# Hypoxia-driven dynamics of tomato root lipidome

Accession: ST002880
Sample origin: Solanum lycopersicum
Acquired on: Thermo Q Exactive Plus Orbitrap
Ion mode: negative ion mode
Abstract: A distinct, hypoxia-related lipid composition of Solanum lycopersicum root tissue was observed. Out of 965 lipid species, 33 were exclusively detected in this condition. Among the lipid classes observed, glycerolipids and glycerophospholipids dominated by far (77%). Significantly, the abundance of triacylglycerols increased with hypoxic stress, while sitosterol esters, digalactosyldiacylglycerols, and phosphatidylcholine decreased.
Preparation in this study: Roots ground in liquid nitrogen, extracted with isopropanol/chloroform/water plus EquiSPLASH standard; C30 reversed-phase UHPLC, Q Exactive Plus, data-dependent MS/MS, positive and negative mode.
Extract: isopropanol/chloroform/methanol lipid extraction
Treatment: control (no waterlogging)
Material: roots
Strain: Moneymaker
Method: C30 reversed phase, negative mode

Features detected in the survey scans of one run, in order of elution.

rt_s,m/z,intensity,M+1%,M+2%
2366,144.9164,1.0e5,-,-
2366,116.9237,6.6e4,-,-
2366,134.8934,5.2e5,-,-
2368,113.0229,8.3e4,-,-
2370,102.9305,9.7e4,-,-
2371,147.9200,1.9e5,-,-
2372,144.8668,7.6e4,-,-
2372,115.9603,9.4e4,-,-
2372,144.9788,7.9e4,-,-
2372,113.0229,7.8e4,-,-
2374,130.9277,2.2e5,-,-
2374,115.9151,9.6e4,-,-
2376,144.8655,7.7e4,-,-
2377,115.8792,9.2e4,-,-
2379,134.8934,4.5e5,-,-
2379,187.0968,3.6e5,11,-
2379,117.0179,3.0e5,-,-
2379,131.0337,2.8e5,-,-
2379,137.0232,1.2e5,-,-
2379,112.9801,8.4e4,-,-
2379,158.9898,8.0e4,-,-
2379,112.9976,7.7e4,-,-
2380,113.0229,9.8e4,-,-
2382,100.9245,3.2e5,-,-
2382,144.9166,1.1e5,-,-
2384,118.9228,4.1e5,-,-
2384,117.9177,3.9e5,-,-
2384,100.9245,3.2e5,-,-
2385,115.9592,9.0e4,-,-
2386,134.9205,1.2e5,-,-
2386,144.9793,7.6e4,-,-
2391,131.9143,2.6e5,-,-
2391,115.8797,8.1e4,-,-
2391,115.9603,7.5e4,-,-
2392,115.9156,9.2e4,-,-
2392,144.9168,9.0e4,-,-
2394,117.9177,3.7e5,-,-
2394,130.9277,2.1e5,-,-
2395,100.9245,3.3e5,-,-
2395,134.8934,4.3e5,-,-
2397,115.9151,9.6e4,-,-
2398,115.8786,8.1e4,-,-
2398,144.8654,7.3e4,-,-
2400,100.9245,3.2e5,-,-
2400,115.9603,8.4e4,-,-
2400,144.9795,7.6e4,-,-
2401,115.9152,1.0e5,-,-
2402,100.9245,3.1e5,-,-
2402,130.9277,2.2e5,-,-
2403,134.8934,4.0e5,-,-
2403,115.8787,8.8e4,-,-
2404,101.9323,3.1e5,-,-
2405,144.9167,9.4e4,-,-
2406,144.8656,7.6e4,-,-
2406,130.9277,1.9e5,-,-
2408,113.0230,6.8e4,-,-
2409,100.9245,3.0e5,-,-
2409,101.9227,1.1e5,-,-
2409,122.0234,1.0e5,-,-
2410,130.9276,1.9e5,-,-
2410,115.9151,9.5e4,-,-
2410,144.9166,9.4e4,-,-
2411,118.9228,5.1e5,-,-
2411,117.9177,3.7e5,-,-
2413,101.9399,1.9e5,-,-
2413,144.9166,9.5e4,-,-
2414,134.8933,4.0e5,-,-
2415,115.9606,6.9e4,-,-
2415,117.9177,3.4e5,-,-
2416,131.9143,2.9e5,-,-
2416,130.9276,2.0e5,-,-
2416,115.9591,8.4e4,-,-
2416,100.9245,3.3e5,-,-
2416,134.9205,1.3e5,-,-
2417,115.9150,9.2e4,-,-
2417,144.8652,7.7e4,-,-
2418,117.9177,3.4e5,-,-
2418,101.9323,3.3e5,-,-
2418,144.9168,8.8e4,-,-
2419,113.0231,6.9e4,-,-
2422,115.8791,8.9e4,-,-
2422,144.9165,9.1e4,-,-
2424,115.9156,9.3e4,-,-
2424,144.8659,8.0e4,-,-
2424,115.9588,8.7e4,-,-
2424,144.9776,8.2e4,-,-
2425,117.9349,5.3e5,-,-
2426,115.9151,9.5e4,-,-
2426,144.9169,9.3e4,-,-
2426,100.9245,3.3e5,-,-
2426,118.9313,6.7e4,-,-
2428,117.9177,3.7e5,-,-
2429,118.9228,5.1e5,-,-
2429,134.8933,4.1e5,-,-
2429,115.9587,7.2e4,-,-
2429,101.9227,1.1e5,-,-
2430,144.9165,9.7e4,-,-
2431,144.8668,7.3e4,-,-
2433,117.9349,5.3e5,-,-
2433,100.9245,3.6e5,-,-
2433,117.9177,3.5e5,-,-
2434,115.9597,9.0e4,-,-
2434,144.9787,7.8e4,-,-
2436,117.9177,3.9e5,-,-
2436,144.9168,1.0e5,-,-
2436,115.9154,9.4e4,-,-
2438,115.9604,7.9e4,-,-
2439,131.9143,2.8e5,-,-
2441,117.9177,3.8e5,-,-
2441,100.9245,3.5e5,-,-
2443,144.9166,9.1e4,-,-
2443,115.9152,9.2e4,-,-
2443,144.8647,7.4e4,-,-
2444,115.9597,8.6e4,-,-
2446,115.8789,9.9e4,-,-
2446,144.8658,8.2e4,-,-
2446,102.9305,7.6e4,-,-
2446,115.9153,1.0e5,-,-
2447,144.9795,7.7e4,-,-
2449,100.9245,3.7e5,-,-
2449,144.9166,1.1e5,-,-
2453,144.8647,7.0e4,16,-
2454,100.9245,3.5e5,-,-
2454,115.9152,9.2e4,-,-
2454,147.9200,2.0e5,-,-
2456,117.9177,3.9e5,-,-
2456,100.9245,3.5e5,-,-
